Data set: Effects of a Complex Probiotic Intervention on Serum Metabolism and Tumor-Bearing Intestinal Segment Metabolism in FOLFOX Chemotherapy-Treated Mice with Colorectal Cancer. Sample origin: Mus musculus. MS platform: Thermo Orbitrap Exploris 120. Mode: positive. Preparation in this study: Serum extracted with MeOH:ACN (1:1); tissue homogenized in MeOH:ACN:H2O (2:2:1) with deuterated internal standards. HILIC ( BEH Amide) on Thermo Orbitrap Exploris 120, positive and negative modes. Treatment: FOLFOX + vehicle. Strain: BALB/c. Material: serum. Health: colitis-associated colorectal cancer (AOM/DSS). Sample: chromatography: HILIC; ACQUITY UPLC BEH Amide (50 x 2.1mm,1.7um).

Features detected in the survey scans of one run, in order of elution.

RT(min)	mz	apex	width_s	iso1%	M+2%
1.25	553.058	2.3e6	17	-	-
1.25	115.063	2.1e6	6	-	-
1.25	250.104	1.6e6	5	12	-
1.25	819.073	1.6e6	18	-	-
1.25	555.055	1.2e6	11	58	22
1.25	339.047	8.1e5	15	-	-
1.25	230.046	5.8e5	17	-	-
1.25	603.065	5.1e5	15	-	-
1.25	979.081	4.5e5	20	-	-
1.25	234.040	3.9e5	13	-	-
1.25	977.084	3.3e5	15	-	-
1.25	713.566	3.1e5	15	-	-
1.25	452.045	2.8e5	17	-	-
1.25	443.057	2.7e5	11	-	-
1.25	1110.591	2.5e5	15	-	-
1.25	449.048	2.4e5	23	-	-
1.25	553.559	2.0e5	17	-	-
1.25	141.067	2.0e5	9	-	-
1.25	997.746	1.7e5	19	-	-
1.25	1086.750	1.6e5	15	-	-
1.25	1113.086	1.6e5	10	-	-
1.25	845.593	1.3e5	6	-	-
1.26	875.072	1.6e6	18	85	53
1.26	821.070	1.6e6	17	-	-
1.26	710.070	1.5e6	19	-	-
1.26	981.078	6.0e5	17	86	70
1.26	337.050	4.0e5	14	-	-
1.26	268.104	3.4e5	7	-	-
1.26	1037.076	3.2e5	18	52	-
1.26	874.574	3.0e5	10	-	-
1.26	875.571	2.8e5	21	80	64
1.26	341.008	2.6e5	18	-	-
1.26	998.413	2.4e5	13	-	-
1.26	364.551	2.0e5	12	-	-
1.26	346.038	2.0e5	20	-	-
1.26	343.041	2.0e5	9	-	-
1.26	163.042	1.5e5	4	-	-
1.26	144.032	1.5e5	17	-	-
1.26	908.743	1.4e5	10	-	-
1.26	128.071	1.3e5	4	-	-
1.26	284.047	1.1e5	9	-	-
1.26	773.589	1.1e5	5	-	-
1.27	551.061	1.5e6	20	-	-
1.27	1188.099	1.4e6	19	18	-
1.27	550.062	1.0e6	16	-	-
1.27	817.076	1.0e6	18	-	-
1.27	181.053	9.0e5	7	-	-
1.27	129.066	7.7e5	10	-	-
1.27	1115.584	5.1e5	17	-	-
1.27	136.048	4.6e5	6	-	-
1.27	549.064	3.4e5	11	-	-
1.27	1034.080	3.2e5	18	-	-
1.27	869.080	3.1e5	13	-	-
1.27	1117.581	2.9e5	19	-	-
1.27	138.043	2.8e5	7	-	-
1.27	714.565	2.6e5	17	65	52
1.27	152.022	2.5e5	5	-	-
1.27	311.548	2.2e5	8	-	-
1.27	554.557	1.9e5	19	-	-
1.27	868.083	1.7e5	11	-	-
1.27	997.082	1.7e5	15	-	-
1.27	522.355	1.3e5	3	-	-
1.27	781.554	1.1e5	11	-	-
1.28	815.078	4.7e5	19	-	-
1.28	418.553	4.1e5	15	-	-
1.28	420.550	3.1e5	11	-	-
1.28	392.051	1.7e5	19	-	-
1.28	132.677	1.5e5	27	-	-
1.28	132.899	1.4e5	19	-	-
1.28	191.081	1.4e5	22	-	-
1.28	979.579	1.1e5	5	-	-
1.29	223.071	2.6e5	6	-	-
1.29	980.744	2.0e5	9	-	-
1.29	999.744	1.9e5	9	-	-
1.29	161.059	1.9e5	16	-	-
1.29	909.406	1.7e5	19	-	-
1.29	713.003	1.7e5	18	-	-
1.29	714.997	1.7e5	13	-	-
1.29	1030.088	1.7e5	3	-	-
1.29	371.167	1.6e5	3	-	-
1.29	500.055	1.4e5	10	-	-
1.29	1119.575	1.3e5	5	-	-
1.31	454.389	1.0e6	12	-	-
1.31	259.092	5.9e5	5	-	-
1.31	1112.588	4.6e5	19	-	-
1.31	456.405	3.3e5	11	-	-
1.31	414.141	2.5e5	27	-	-
1.31	193.061	2.1e5	3	-	-
1.31	908.078	1.8e5	10	-	-
1.31	202.918	1.2e5	14	-	-
1.31	438.379	9.9e4	4	-	-
1.32	258.108	3.0e5	5	-	-
1.32	471.556	2.4e5	12	-	-
1.32	981.411	2.1e5	17	-	-
1.33	1113.588	5.8e5	21	-	-
1.33	985.071	1.7e5	19	-	-
1.33	999.078	1.6e5	13	-	-
1.33	473.553	1.6e5	21	-	-
1.33	1115.083	1.3e5	11	-	-
1.33	759.222	1.2e5	5	-	-
1.33	1029.089	1.0e5	5	-	-
1.34	416.556	1.3e5	17	-	-
1.34	724.013	1.0e5	11	-	-
1.35	472.342	2.7e5	12	-	-
1.35	472.555	2.1e5	15	-	-
1.35	715.562	1.2e5	6	-	-
1.36	455.392	3.2e5	13	-	-
1.36	1088.083	1.7e5	14	-	-
1.36	162.066	1.3e5	13	-	-
1.36	126.055	1.0e5	9	-	-
1.36	90.634	9.4e4	5	-	-
1.36	172.087	9.0e4	4	-	-
1.37	449.345	1.2e6	11	-	-
1.37	89.738	1.1e6	17	-	-
1.37	170.970	2.0e5	19	-	-
1.37	820.071	1.5e5	18	-	-
1.37	1112.087	1.4e5	5	-	-
1.37	310.550	1.4e5	9	-	-
1.37	954.578	1.1e5	6	-	-
1.38	442.389	2.1e5	14	-	-
1.38	365.550	2.1e5	19	-	-
1.38	186.944	2.0e5	24	-	-
1.38	928.077	1.1e5	7	-	-
1.39	758.223	1.6e5	54	-	-
1.39	482.324	1.5e5	11	-	-
1.39	1116.080	1.3e5	8	-	-
1.39	363.553	1.1e5	6	-	-
1.40	158.117	2.1e6	3	-	-
1.40	979.413	1.6e5	15	-	-
1.40	996.415	1.3e5	11	-	-
1.42	102.128	2.5e6	41	-	-
1.42	452.374	6.9e5	11	34	-
1.42	450.358	3.7e5	13	-	-
1.42	440.373	3.0e5	13	34	-
1.42	773.558	1.7e5	7	-	-
1.42	494.323	1.5e5	5	-	-
1.42	818.407	1.3e5	5	-	-
1.43	426.372	4.3e5	7	24	-
1.43	1030.087	1.3e5	7	-	-
1.43	825.589	1.2e5	9	-	-
1.43	982.741	1.0e5	8	-	-
1.44	89.738	2.3e6	4	-	-
1.44	820.405	1.1e5	7	-	-
1.44	86.287	1.1e5	9	-	-
1.44	98.071	9.7e4	4	-	-
1.45	831.637	1.7e6	12	54	-
1.45	89.849	1.4e6	5	-	-
1.45	90.410	1.3e6	4	-	-
1.45	226.082	9.7e5	6	-	-
1.45	154.168	3.1e5	3	-	-
1.45	86.175	2.2e5	12	-	-
1.45	1000.413	1.3e5	5	-	-
1.45	826.593	1.2e5	5	-	-
1.46	446.326	6.0e5	10	-	-
1.46	87.044	3.1e5	3	-	-
1.47	90.186	9.7e5	3	-	-
1.47	89.290	3.8e5	11	-	-
1.47	498.057	1.3e5	15	-	-
1.48	102.128	3.0e6	3	-	-
1.48	828.606	2.6e5	13	-	-
1.48	89.402	2.0e5	11	-	-
1.48	927.076	1.9e5	22	-	-
1.48	822.655	1.8e5	20	-	-
1.48	500.054	1.3e5	12	-	-
1.49	90.410	2.7e6	3	-	-
1.49	90.521	1.4e6	4	-	-
1.49	89.514	1.4e6	7	-	-
1.49	78.399	9.3e5	3	-	-
1.49	801.588	2.8e5	11	58	-
1.49	438.379	8.7e4	7	-	-
1.50	89.625	7.1e5	7	-	-
1.50	198.062	4.3e5	5	-	-
1.50	412.342	4.2e5	9	-	-
1.50	203.015	2.6e5	5	-	-
1.50	130.086	1.6e5	17	-	-
1.50	804.661	9.6e4	3	-	-
1.52	414.358	1.0e6	9	26	-
1.52	176.078	4.2e5	7	-	-
1.52	181.033	3.4e5	4	-	-
1.52	147.092	2.6e5	4	-	-
1.52	99.092	1.4e5	18	-	-
1.52	88.050	1.4e5	3	-	-
1.53	89.849	1.9e6	8	-	-
1.53	116.045	1.2e6	5	-	-
1.53	90.297	1.1e6	4	-	-
1.53	808.564	2.8e5	8	-	-
1.53	812.593	2.0e5	7	-	-
1.53	872.587	1.9e5	4	-	-
1.53	218.989	1.2e5	3	-	-
1.53	110.071	1.1e5	5	-	-
1.53	131.056	1.0e5	3	-	-
1.54	166.072	2.2e6	5	9	-
1.54	779.605	1.7e6	13	-	-
1.54	829.619	1.1e6	12	51	-
1.54	827.702	7.3e5	11	-	-
1.54	89.625	7.1e5	5	-	-
1.54	793.621	5.2e5	12	-	-
1.54	845.593	4.3e5	11	47	39
1.54	827.603	4.2e5	13	-	-
1.54	839.699	3.3e5	15	60	-
1.54	819.638	2.7e5	13	76	-
1.54	151.061	2.3e5	17	-	-
1.54	808.718	2.1e5	9	-	-
1.54	420.311	1.3e5	5	-	-
1.54	413.345	1.1e5	6	-	-
1.55	422.326	1.1e6	9	32	-
1.55	821.652	4.4e5	17	-	-
1.55	313.139	2.4e5	8	-	-
1.55	876.570	1.5e5	7	-	-
1.55	92.628	1.3e5	11	-	-
1.55	92.852	1.3e5	9	-	-
1.55	980.591	9.6e4	5	-	-
1.56	805.719	1.8e5	12	-	-
1.56	843.576	1.7e5	11	-	-
1.56	174.128	1.4e5	5	-	-
1.56	356.261	1.3e5	5	-	-
1.57	78.511	1.5e6	4	-	-
1.57	813.764	6.5e5	9	50	-
1.57	735.627	4.1e5	11	-	-
1.57	794.626	3.1e5	9	-	-
1.57	813.813	2.5e5	5	-	-
1.57	838.682	2.1e5	12	-	-
1.57	803.655	1.6e5	3	-	-
1.57	827.059	1.5e5	7	-	-
1.57	820.071	1.3e5	5	-	-
1.57	719.016	1.1e5	5	-	-
1.58	825.684	4.4e5	10	-	-
1.58	814.608	3.0e5	9	-	-
1.58	103.131	2.3e5	12	-	-
1.58	133.072	2.3e5	3	-	-
1.58	114.055	1.9e5	10	-	-
1.58	1114.086	1.6e5	5	-	-
1.58	279.093	1.1e5	6	-	-
1.58	823.665	1.1e5	10	-	-
1.59	90.633	7.0e5	10	-	-
1.59	271.092	6.4e5	5	-	-
1.59	812.772	2.3e5	5	-	-
1.59	1110.591	1.9e5	5	-	-
1.59	803.690	1.9e5	3	-	-
1.59	999.743	1.8e5	11	-	-
1.59	203.423	1.1e5	8	-	-
1.59	90.744	1.1e5	4	-	-
1.60	813.554	3.0e5	9	-	-
1.60	792.611	1.7e5	8	-	-
1.60	90.055	1.5e5	19	-	-
1.60	1000.413	1.4e5	6	-	-
1.61	102.128	2.9e6	7	-	-
1.61	81.066	1.3e6	3	-	-
1.61	812.571	2.4e5	8	-	-
1.61	997.082	2.4e5	6	-	-
1.61	820.406	1.7e5	8	-	-
1.61	1086.750	1.6e5	6	-	-
1.61	126.055	1.1e5	5	-	-
1.61	853.640	8.4e4	4	-	-
1.63	706.513	3.2e5	4	-	-
1.63	719.099	1.1e5	9	-	-
1.64	78.175	1.6e6	3	-	-
1.64	168.032	8.2e5	3	-	-
1.64	128.070	3.1e5	16	-	-
1.64	100.076	1.2e5	17	-	-
1.65	81.290	3.0e6	3	-	-
1.65	240.071	9.3e5	3	-	-
1.65	126.022	8.8e5	3	-	-
1.65	130.065	5.0e5	3	-	-
1.66	102.128	3.1e6	5	-	-
1.66	90.297	2.4e6	9	-	-
1.66	608.466	1.9e6	3	30	-
1.66	79.008	1.3e6	4	-	-
1.66	79.452	1.3e6	4	-	-
1.66	733.994	1.2e6	2	-	-
1.66	194.081	1.1e6	3	-	-
1.66	808.582	9.3e5	4	-	-
1.66	386.326	9.0e5	6	-	-
1.66	118.032	4.8e5	11	-	-
1.66	130.050	4.4e5	6	-	-
1.66	464.386	4.0e5	7	-	-
1.66	312.130	3.4e5	2	-	-
1.67	394.295	2.8e6	7	22	-
1.67	87.295	2.4e6	3	-	-
1.67	851.637	2.1e6	3	46	-
1.67	84.181	2.1e6	3	-	-
1.67	773.651	1.9e6	5	45	-
1.67	87.071	1.8e6	4	-	-
1.67	829.677	1.5e6	4	42	-
1.67	849.623	1.4e6	2	61	-
1.67	87.407	1.2e6	3	-	-
1.67	780.607	1.2e6	3	-	-
1.67	83.957	1.1e6	3	-	-
1.67	84.292	9.4e5	4	-	-
1.67	87.183	8.9e5	3	-	-
1.67	78.622	8.6e5	5	-	-
1.67	902.571	8.3e5	2	-	-
1.67	823.609	7.5e5	3	-	-
1.67	440.337	6.1e5	5	-	-
1.67	88.853	5.7e5	8	-	-
1.67	84.068	5.6e5	3	-	-
1.67	740.574	5.5e5	3	-	-
1.67	84.405	5.2e5	4	-	-
1.67	82.847	5.1e5	4	-	-
1.67	100.039	5.0e5	27	-	-
1.67	279.159	4.8e5	74	-	-
1.67	89.962	4.2e5	7	-	-
1.67	606.448	3.4e5	3	-	-
1.68	141.999	1.7e6	3	-	-
1.68	80.842	1.4e6	3	-	-
1.68	835.604	1.3e6	9	-	-
1.68	358.295	1.3e6	4	33	-
1.68	392.279	1.3e6	5	-	-
1.68	827.660	1.2e6	4	-	-
1.68	769.616	7.3e5	3	-	-
1.68	438.321	5.6e5	3	-	-
1.68	149.023	5.0e5	62	-	-
1.68	114.091	4.7e5	3	-	-
1.68	182.903	3.4e5	5	-	-
1.69	298.114	8.5e5	4	-	-
1.69	741.590	6.7e5	5	-	-
1.69	179.346	5.1e5	3	-	-
1.70	1080.367	1.7e6	5	-	-
1.70	81.513	1.4e6	6	-	-
1.70	1080.865	9.4e5	3	-	-
1.71	736.567	1.4e6	7	72	-
1.71	1088.347	1.3e6	5	-	-
1.71	1067.356	9.4e5	5	-	-
1.71	383.789	8.0e5	6	-	-
1.71	79.844	7.1e5	6	-	-
1.73	79.733	1.6e6	7	-	-
1.73	729.074	8.2e5	5	-	-
1.73	610.185	5.8e5	11	-	-
1.74	703.084	2.0e6	6	-	-
1.74	783.567	9.9e5	9	-	-
1.74	356.280	8.6e5	7	-	-
1.75	714.564	2.6e6	7	-	-
1.75	371.264	2.5e6	4	45	-
1.75	78.510	2.5e6	6	-	-
1.75	704.067	2.3e6	5	-	-
1.75	1073.835	2.1e6	7	137	-
1.75	77.950	2.0e6	7	-	-
1.75	175.896	1.8e6	7	-	-
1.75	596.346	1.5e6	3	-	-
1.75	550.328	1.3e6	5	-	-
1.75	699.540	1.0e6	9	-	-
1.75	82.393	9.7e5	8	-	-
1.75	80.729	7.3e5	7	-	-
1.75	176.142	5.3e5	5	-	-
1.75	175.766	4.2e5	4	-	-
1.76	176.019	2.4e6	6	-	-
1.76	704.088	1.8e6	6	-	-
1.76	80.618	1.5e6	8	-	-
1.76	761.627	1.3e6	5	-	-
1.76	801.539	1.2e6	3	71	-
1.76	724.057	1.1e6	7	-	-
1.76	722.036	9.1e5	4	-	-
1.76	176.146	8.1e5	7	-	-
1.76	175.891	7.6e5	7	-	-
1.76	636.489	5.6e5	6	-	-
1.77	76.730	2.5e6	6	-	-
1.77	739.512	2.2e6	8	48	-
1.77	508.376	2.2e6	6	-	-
1.77	687.542	1.5e6	7	55	-
1.77	724.547	1.4e6	8	-	-
1.78	550.388	2.7e6	5	-	-
1.78	75.061	2.5e6	4	-	-
1.78	711.543	1.8e6	5	44	-
1.78	621.495	1.1e6	4	-	-
1.78	391.777	8.6e5	8	-	-
1.78	476.305	5.3e5	11	-	-
1.79	1135.669	3.1e6	4	59	25
1.79	571.353	3.0e6	7	-	-
1.79	727.515	1.4e6	5	-	-
1.79	151.032	7.6e5	3	-	-
1.79	976.243	7.5e5	3	123	-
1.79	537.374	5.2e5	3	-	-
1.79	76.841	4.5e5	4	-	-
1.80	582.295	1.8e6	4	43	-
1.80	632.946	1.6e6	3	-	-
1.80	438.321	8.8e5	4	-	-
1.80	283.173	7.1e5	5	-	-
1.80	121.301	6.4e5	3	-	-
1.81	342.264	2.9e6	5	21	-
1.81	673.526	2.3e6	7	53	-
1.81	494.361	2.2e6	5	34	-
1.81	116.415	2.2e6	3	-	-
1.81	140.002	1.7e6	4	-	-
1.81	1131.827	1.5e6	3	69	-
1.81	125.071	1.2e6	7	-	-
1.81	116.527	1.2e6	4	-	-
1.81	697.524	9.9e5	3	-	-
1.81	75.172	9.2e5	5	-	-
1.81	131.094	8.6e5	5	-	-
1.81	827.663	8.3e5	7	-	-
1.81	582.423	7.9e5	3	-	-
1.81	171.149	7.5e5	9	-	-
1.81	809.647	5.2e5	5	-	-
1.81	118.634	4.2e5	3	-	-
1.81	100.039	3.5e5	3	-	-
1.81	131.345	3.1e5	3	-	-
1.82	506.360	2.2e6	7	48	-
1.82	1003.709	1.7e6	3	66	-
1.82	661.527	1.4e6	5	53	-
1.82	108.056	1.1e6	9	-	-
